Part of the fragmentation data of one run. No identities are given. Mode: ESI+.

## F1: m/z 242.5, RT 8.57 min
> 25 % | 242.5
5–25 % | 186.4	142.3
≤ 5 % | 201.2	184.4	178.2	173.5	130.3	100.2	57.1

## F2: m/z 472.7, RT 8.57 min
> 25 % | 455.6	437.7	437.6	423.6	419.6	409.6	405.6	405.6	395.6	391.5	377.5	373.5	363.5	359.5	345.5	317.5	299.4
5–25 % | 472.8

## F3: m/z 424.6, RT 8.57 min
> 25 % | 424.7	407.6	389.5
5–25 % | 424.6	407.6	393.5	389.6	375.5	361.5	357.5	347.5	343.5	329.5	315.4	311.4	301.4	287.4

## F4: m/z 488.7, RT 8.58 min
> 25 % | 488.8	488.7	488.7	471.7	453.7	453.6	439.6	439.6	435.6	421.6	421.6	411.6	407.5	393.5	389.5	379.5	375.5	361.5	361.5	333.5	181.3

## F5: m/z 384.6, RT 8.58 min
> 25 % | 367.5	367.5	349.5	335.5	335.4	321.5	317.5	307.5	307.4	289.4	289.4	275.4	275.4	257.4	247.3	229.3
5–25 % | 384.7

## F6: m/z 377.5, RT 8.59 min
> 25 % | 377.5	359.5	347.5	331.5	329.5	205.3	203.3	155.2	137.2	81.2
5–25 % | 360.5	333.5	267.4	147.2	135.2	119.2	109.2	107.2	85.1

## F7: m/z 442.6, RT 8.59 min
> 25 % | 442.6	425.6	407.6	407.6	393.5	393.5	379.6	375.5	365.5	351.5	347.5	333.5	329.5	315.4	305.4	287.4
5–25 % | 442.7	425.7

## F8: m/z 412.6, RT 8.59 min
> 25 % | 412.6	395.6	395.6	377.6	377.5	363.5	349.5	345.5	335.5	331.5	317.5	303.4	285.4	275.4	257.4	229.3
5–25 % | 412.7

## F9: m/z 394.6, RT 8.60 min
> 25 % | 377.5	359.5	347.5	331.5	137.2
5–25 % | 394.7	394.6	378.5	377.6	360.5	341.5	333.5	329.5	317.5	205.3	203.3	155.2

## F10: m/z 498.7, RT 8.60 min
> 25 % | 482.7	481.7	481.6	464.7	463.7	463.7	463.6	449.6	449.6	445.7	445.6	431.6	431.6	421.6	417.6	413.6	403.6	389.5	385.5	371.5	343.5	173.5

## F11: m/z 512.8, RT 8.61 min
> 25 % | 512.8	496.7	496.7	495.7	495.7	478.7	477.7	477.6	464.6	463.7	463.6	459.7	445.6	445.6	435.6	427.6	417.6	417.6	403.6	403.5	399.6	235.3

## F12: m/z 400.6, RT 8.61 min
> 25 % | 400.5	383.5	365.6	365.5	351.5	337.5	333.5	323.5	319.4	305.4	291.4	287.4	277.4	273.4	259.4	245.4
5–25 % | 400.7

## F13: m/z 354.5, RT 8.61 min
> 25 % | 354.5	337.5	322.4	319.5	305.4	291.4	287.4	277.4	277.4	263.4	259.4	245.4	231.4	217.3	203.3	173.5

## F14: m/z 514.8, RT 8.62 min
> 25 % | 514.9	514.8	497.7	480.7	480.7	479.7	479.7	479.6	466.6	465.6	465.6	461.7	448.6	447.6	447.6	437.6	429.6	419.6	415.6	405.6	401.6	387.5

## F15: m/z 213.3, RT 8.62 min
> 25 % | 181.3	153.2	125.2	107.2	55.1
5–25 % | 199.3	163.2	135.2	117.2	111.2	93.2	91.1	81.2	79.1
≤ 5 % | 115.2	95.1	85.1	67.1	55.1

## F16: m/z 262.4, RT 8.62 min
> 25 % | 213.3	181.3	153.2	125.2
5–25 % | 199.3	167.3	135.2	107.2	93.2
≤ 5 % | 185.3	171.3	163.2	154.2	117.2	115.2	91.1	79.1	55.1

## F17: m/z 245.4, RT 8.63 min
> 25 % | 181.3	153.2	125.2	107.2
5–25 % | 227.4	213.3	199.3	167.3	135.2	93.2	91.1	79.1	55.1
≤ 5 % | 181.4	163.2	117.2	115.2	85.1	81.2

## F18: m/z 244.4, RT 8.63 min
> 25 % | 226.4	180.4
5–25 % | 198.4	181.3	181.3	163.3	153.2	125.2	121.2	107.2	97.2	95.2	93.2	83.2	81.2	55.1
≤ 5 % | 55.1

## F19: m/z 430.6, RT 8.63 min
> 25 % | 413.6	395.6	381.5	381.5	377.5	367.5	363.5	353.5	349.5	335.5	331.4	321.5	317.5	303.4	285.4	275.4
5–25 % | 430.7	430.7

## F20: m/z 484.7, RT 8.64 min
> 25 % | 484.7	467.7	467.7	449.7	449.6	435.6	435.6	431.6	431.6	421.6	417.6	417.6	407.6	403.6	403.5	389.5	375.5	357.5	343.5	329.5

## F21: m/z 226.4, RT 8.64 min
> 25 % | 226.4	180.4	163.3	95.2	83.2	81.2	55.1
5–25 % | 198.4	181.3	121.2	107.2	97.2	93.2	85.0	69.1	67.1	57.1
≤ 5 % | 162.2	141.1	118.1	55.1

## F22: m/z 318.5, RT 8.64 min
> 25 % | 251.4	219.3	191.3
5–25 % | 318.6	283.4	252.4	237.3	220.3	177.3	175.2	173.3	125.2
≤ 5 % | 318.6	269.4	201.3	123.2	113.2

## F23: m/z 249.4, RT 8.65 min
> 25 % | 249.4	189.3	81.1
5–25 % | 249.4	231.3	203.3	171.3	161.3	149.2	144.1	143.2	121.2	107.2	85.0	79.1
≤ 5 % | 231.4	213.3	147.2	126.1	121.1	119.2	55.1

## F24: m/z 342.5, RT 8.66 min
> 25 % | 325.5	311.5	307.5	293.4	275.4	193.3	90.1
5–25 % | 342.6	342.5	265.4	249.4	247.4	191.3	177.3	163.2	147.2

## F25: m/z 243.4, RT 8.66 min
> 25 % | 207.3	161.3
5–25 % | 243.4	225.4	189.3	179.3	179.3	147.3	133.2	123.2	119.2	105.2	97.2	95.2	91.1	81.2

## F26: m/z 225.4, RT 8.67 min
> 25 % | 207.3	161.3	123.2	95.2
5–25 % | 225.4	189.3	179.3	165.3	162.2	144.1	141.2	119.2	118.1	109.2	105.2	97.2	93.2	85.0	81.2	79.1
≤ 5 % | 162.1	114.1

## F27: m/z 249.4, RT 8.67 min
> 25 % | 249.4	189.3
5–25 % | 249.4	231.4	231.3	208.3	203.3	175.3	171.3	161.3	149.2	147.2	144.1	143.2	126.1	121.2	119.2	107.2	103.1	85.0	81.1
≤ 5 % | 189.2

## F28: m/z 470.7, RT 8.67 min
> 25 % | 453.7	453.6	435.6	435.6	421.6	421.6	417.6	407.6	403.6	403.5	393.5	389.5	385.5	375.6	375.5	361.5	343.5
5–25 % | 470.7	470.7	454.7

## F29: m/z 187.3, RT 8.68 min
> 25 % | 187.3	88.1	83.2
5–25 % | 55.1
≤ 5 % | 187.4	187.3	142.2	109.2	109.2	105.2	85.1	81.2	67.1	60.0

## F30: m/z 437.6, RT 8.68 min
> 25 % | 437.6	421.6	421.6	405.6	403.6	389.5	375.6	371.5	361.5	359.5	343.5	325.5	269.3
5–25 % | 437.6	392.5	357.5	299.4	292.4

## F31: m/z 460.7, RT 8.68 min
> 25 % | 460.7	460.7	460.7	443.6	425.6	411.6	393.5	383.5	379.5	375.5	365.5	361.5	351.5	347.5	333.5	305.4	301.4	291.4	173.5

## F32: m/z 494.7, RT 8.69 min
> 25 % | 494.8	494.7	494.7	478.7	477.7	477.7	477.6	460.7	459.7	459.7	459.6	445.6	445.6	441.7	441.6	431.6	427.6	417.6	417.6	413.6	399.6	399.5

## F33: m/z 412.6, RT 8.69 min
> 25 % | 412.6	395.6	381.5	377.6	377.5	363.5	349.5	345.5	335.5	317.5	303.4	299.4	289.4	285.4	275.4	257.4
5–25 % | 412.7

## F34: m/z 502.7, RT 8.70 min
> 25 % | 502.8	485.7	467.7	467.7	453.7	453.6	453.6	449.7	449.6	435.6	435.6	421.6	417.6	407.6	403.5	393.5	389.5	375.5	357.5	347.5	333.5	173.5

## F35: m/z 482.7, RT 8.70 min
> 25 % | 482.7	465.7	465.6	448.6	447.7	447.6	447.6	433.6	433.6	429.7	429.6	419.6	415.6	415.6	405.6	405.6	387.6	387.5	373.5	355.5	127.2
5–25 % | 466.7

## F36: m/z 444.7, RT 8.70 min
> 25 % | 444.8	427.6	427.6	409.6	409.6	395.6	395.5	381.6	377.5	377.5	367.5	359.5	349.5	349.5	335.5	331.5	317.5
5–25 % | 444.7

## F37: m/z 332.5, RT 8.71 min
> 25 % | 279.4	265.4	247.4	237.4	205.3
5–25 % | 332.6	315.5	297.5	283.4	280.4	273.4	223.4	219.4	217.3	149.2	95.1

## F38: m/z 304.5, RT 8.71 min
> 25 % | 269.4	237.3	195.3	177.3
5–25 % | 273.4	255.4	227.4	213.3	209.3	167.3	149.2	135.2	125.2	123.2	119.2	107.2
≤ 5 % | 115.2

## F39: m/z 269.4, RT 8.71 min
> 25 % | 237.3	195.3	167.3	149.2	107.2
5–25 % | 269.4	219.3	209.3	191.3	177.3	139.2	135.2	123.2	121.2	109.2	109.2
≤ 5 % | 115.2

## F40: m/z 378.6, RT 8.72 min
> 25 % | 378.6	378.5	361.5	347.5	343.5	329.5	319.5	315.5	301.4	287.4	283.4	273.4	269.4	255.4	241.4	227.3

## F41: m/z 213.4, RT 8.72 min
> 25 % | 195.3	177.3	123.2	121.2	119.2	57.1
5–25 % | 159.3	153.2	149.3	139.2	111.2	105.2	95.2	93.2	79.1	75.1
≤ 5 % | 85.0	55.1

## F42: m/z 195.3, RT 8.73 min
> 25 % | 195.3	123.2	121.2	105.2	93.2	57.1
5–25 % | 177.3	159.3	137.2	135.3	119.2	114.1	111.2	107.2	95.2	81.2	79.1
≤ 5 % | 113.1	110.1	91.0	73.0	55.1

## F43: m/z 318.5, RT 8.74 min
> 25 % | 318.6	237.3	219.3	191.3
5–25 % | 318.6	269.4	251.4	226.4	209.3	201.3	173.3	169.3	163.3	137.2	137.2	115.2	91.1
≤ 5 % | 101.1

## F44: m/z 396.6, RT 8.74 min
> 25 % | 381.6	381.5	363.5	363.5	349.5	349.5	335.5	331.5	331.4	321.5	321.5	303.5	303.4	289.4	289.4	271.4

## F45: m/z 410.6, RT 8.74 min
> 25 % | 410.6	410.6	393.6	393.5	379.5	375.6	375.5	361.5	361.5	347.5	343.5	333.5	333.5	315.5	315.4	301.4
5–25 % | 410.7

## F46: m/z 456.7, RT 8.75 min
> 25 % | 456.7	439.6	439.6	421.6	421.6	407.6	407.5	403.6	393.6	389.5	379.6	375.5	361.5	347.5	343.5	329.5	301.4
5–25 % | 439.7

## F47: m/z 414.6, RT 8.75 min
> 25 % | 397.6	397.5	379.6	379.5	365.5	365.5	361.5	351.5	347.5	337.5	319.5	319.4	305.4	301.4	287.4	259.4
5–25 % | 414.7

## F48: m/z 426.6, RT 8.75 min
> 25 % | 409.6	409.6	391.6	377.5	377.5	373.5	363.5	359.5	349.5	345.5	331.5	317.5	313.5	299.4	285.4	271.4

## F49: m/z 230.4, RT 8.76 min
> 25 % | 198.3	135.3
5–25 % | 170.3	163.3	153.3	152.3	121.2	107.2	97.2	95.2	93.2	81.2	69.1	67.1
≤ 5 % | 195.3	79.1	55.1

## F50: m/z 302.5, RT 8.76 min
> 25 % | 253.4	235.4	217.3	207.3	189.3	67.1
5–25 % | 285.5	267.4	175.3	173.3	171.3	151.2	147.3	141.2	123.2	105.2

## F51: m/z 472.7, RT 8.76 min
> 25 % | 455.6	437.6	437.6	423.6	419.6	405.6	405.6	395.6	391.5	387.5	377.5	373.5	363.5	359.5	345.5	317.5

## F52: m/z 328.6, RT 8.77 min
> 25 % | 328.6	176.3	158.3	140.2
5–25 % | 311.5	141.2	123.2	98.2	98.2	95.2	81.2
≤ 5 % | 159.3	135.3	112.2	99.2	85.1	84.1

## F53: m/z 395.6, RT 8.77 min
> 25 % | 395.6	379.6	379.5	377.5	361.5	347.5	345.5	335.5	333.5	319.5	317.5	303.4	301.4	257.4	243.3	215.3

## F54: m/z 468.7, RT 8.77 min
> 25 % | 468.7	451.6	451.6	433.7	433.6	419.6	415.6	401.6	391.6	391.5	387.5	373.5	359.5	355.5	341.5
5–25 % | 468.7	451.7	434.6	419.5	405.6

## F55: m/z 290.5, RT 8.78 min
> 25 % | 223.4	209.4	177.3	159.3
5–25 % | 255.4	237.4	205.3	195.3	149.3	139.2	135.3	125.2	111.2	95.2	93.2	81.2
≤ 5 % | 290.4	267.3

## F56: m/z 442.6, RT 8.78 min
> 25 % | 442.7	425.6	407.6	407.6	393.6	393.5	393.5	379.6	375.6	375.5	365.5	361.5	347.5	333.5	329.5	315.4	287.4

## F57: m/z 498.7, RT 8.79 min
> 25 % | 481.7	481.6	463.7	463.7	449.6	449.6	445.7	445.6	435.6	431.6	431.6	421.6	417.6	417.6	413.6	403.6	389.5	385.5	371.5	343.5
5–25 % | 482.7	464.7

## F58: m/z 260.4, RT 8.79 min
> 25 % | 211.3	183.3
5–25 % | 193.3	165.3	147.3	111.2	107.2
≤ 5 % | 151.3	133.2	123.2	111.2	105.2	101.1	95.2	93.2	81.2	57.1	55.1

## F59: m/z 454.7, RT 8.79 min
> 25 % | 454.7	437.6	437.6	419.6	419.6	405.6	405.6	391.6	387.6	387.5	377.5	363.5	359.5	359.5	345.5	341.5	299.4

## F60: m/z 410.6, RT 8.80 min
> 25 % | 410.6	393.6	393.5	379.5	375.6	375.5	361.5	361.5	347.5	343.5	333.5	333.5	315.5	315.4	301.4	287.4

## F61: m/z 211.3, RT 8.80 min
> 25 % | 211.3	183.3	179.3	165.3	151.3	147.3	133.2	107.2	105.2	93.2	81.2
5–25 % | 161.3	111.2	95.2	91.1	57.1	55.1
≤ 5 % | 101.1	85.1	69.1	61.1

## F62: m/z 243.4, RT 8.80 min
> 25 % | 211.3	183.3	165.3
5–25 % | 193.3	175.2	151.3	147.3	133.2	123.2	111.2	107.2	105.2	95.2	93.2	83.1	81.2	57.1	55.1
≤ 5 % | 187.2	101.1

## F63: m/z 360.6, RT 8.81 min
> 25 % | 342.6	324.6	190.3	172.3	158.3	140.2	95.2
5–25 % | 360.6	343.6	325.6	311.5	155.3	123.2	99.2	98.2	81.2

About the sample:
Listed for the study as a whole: Synechococcus, environmental samples
Acquired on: Orbitrap ID-X
Preparation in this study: Solid-phase extraction (PPL) of marine DOM and algal extracts; LC-MS/MS on Orbitrap ID-X, positive mode, data-dependent MS2.
Study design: Interlaboratory comparison of LC-MS analysis of marine dissolved organic matter and algal extracts. Samples include algal extracts (A), a mixture (M), and dilutions/mixtures thereof, with blanks and QC mixes measured in triplicate in positive mode.
Method: Orbitrap ID-X, positive mode, MS2
Extract: PPL solid-phase extraction
Study: DOM Interlab-LCMS 2021 - lab13
MassIVE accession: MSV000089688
